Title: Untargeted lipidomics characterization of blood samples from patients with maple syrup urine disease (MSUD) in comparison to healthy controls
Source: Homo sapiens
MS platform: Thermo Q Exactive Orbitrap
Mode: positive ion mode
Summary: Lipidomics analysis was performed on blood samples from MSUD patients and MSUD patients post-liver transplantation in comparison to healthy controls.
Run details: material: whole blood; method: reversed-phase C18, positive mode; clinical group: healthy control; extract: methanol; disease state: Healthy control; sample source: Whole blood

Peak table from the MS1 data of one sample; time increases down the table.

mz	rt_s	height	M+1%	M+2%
271.1544	246	2.0e4	-	-
590.3908	250	2.0e4	-	-
371.3261	251	5.0e4	-	-
450.3415	251	3.6e4	-	-
359.2445	251	3.2e4	-	-
791.5929	251	3.1e4	-	-
902.6782	251	2.8e4	-	-
476.3590	251	2.7e4	-	-
469.4253	251	2.4e4	-	-
395.3568	251	2.4e4	-	-
237.1490	251	2.3e4	-	-
385.3318	251	2.1e4	-	-
276.1447	251	1.8e4	-	-
314.1471	251	1.7e4	-	-
573.4695	251	1.7e4	-	-
344.2260	253	1.2e5	-	-
450.3585	253	6.1e4	-	-
267.2565	253	2.0e4	-	-
310.3109	253	2.0e4	-	-
414.2706	253	1.9e4	-	-
196.1578	253	1.8e4	-	-
150.0269	253	1.8e4	-	-
427.3786	254	4.9e4	-	-
155.1069	254	3.4e4	-	-
179.1069	254	3.1e4	-	-
492.3673	254	2.8e4	-	-
478.3716	254	2.4e4	-	-
425.3627	254	2.3e4	-	-
218.1391	254	2.2e4	-	-
306.3006	254	2.1e4	-	-
290.2693	254	1.9e4	-	-
277.1283	254	1.9e4	-	-
169.1226	254	1.8e4	-	-
200.1284	255	3.1e4	-	-
455.4098	255	2.5e4	-	-
586.5411	255	2.2e4	-	-
269.1754	255	1.9e4	-	-
330.2101	256	9.9e4	-	-
686.5575	256	3.8e4	-	-
477.3699	256	3.7e4	-	-
225.1601	256	2.2e4	-	-
329.2475	256	2.1e4	-	-
254.1755	256	2.1e4	-	-
253.1804	256	2.1e4	-	-
715.5924	256	2.0e4	-	-
479.3361	256	1.8e4	-	-
418.3897	256	1.7e4	-	-
449.3384	258	1.1e5	-	-
358.2415	258	1.0e5	-	-
247.0510	258	7.1e4	-	-
354.2771	258	3.0e4	-	-
344.2994	258	2.9e4	-	-
595.4979	258	2.5e4	-	-
496.4214	258	2.4e4	-	-
852.8016	258	2.3e4	-	-
512.4166	258	2.2e4	-	-
531.4462	258	2.0e4	-	-
202.1805	258	2.0e4	-	-
416.2155	258	1.9e4	-	-
206.1027	259	2.0e4	-	-
898.7853	260	2.0e4	-	-
193.0067	262	2.2e4	-	-
217.1062	262	1.7e4	-	-
429.2408	263	7.9e4	-	-
196.0642	263	4.0e4	-	-
457.2719	263	2.0e4	-	-
335.2222	263	1.9e4	-	-
558.4033	264	3.4e4	-	-
212.1285	264	3.1e4	-	-
639.5253	264	2.8e4	-	-
557.4723	264	2.4e4	-	-
211.1808	264	2.0e4	-	-
265.1433	264	2.0e4	-	-
216.1599	264	1.7e4	-	-
351.0021	266	2.6e4	-	-
684.3972	266	2.3e4	-	-
274.1652	266	2.2e4	-	-
518.4063	266	2.0e4	-	-
632.4373	266	2.0e4	-	-
517.4318	267	2.9e4	-	-
503.4161	267	2.4e4	-	-
311.1045	267	2.0e4	-	-
584.4730	267	1.7e4	-	-
163.1696	268	3.5e4	-	-
334.1863	268	2.2e4	-	-
756.6353	268	2.2e4	-	-
242.1755	268	1.9e4	-	-
715.5923	268	1.9e4	-	-
297.2429	268	1.8e4	-	-
348.2022	268	1.7e4	-	-
232.1737	268	1.7e4	-	-
576.3757	270	2.2e4	-	-
849.2923	270	1.8e4	-	-
879.6445	270	1.6e4	-	-
424.3641	271	2.2e4	-	-
311.2949	271	1.8e4	-	-
858.6525	272	3.6e4	-	-
144.1386	272	3.3e4	-	-
552.4850	272	2.6e4	-	-
618.4221	272	2.2e4	-	-
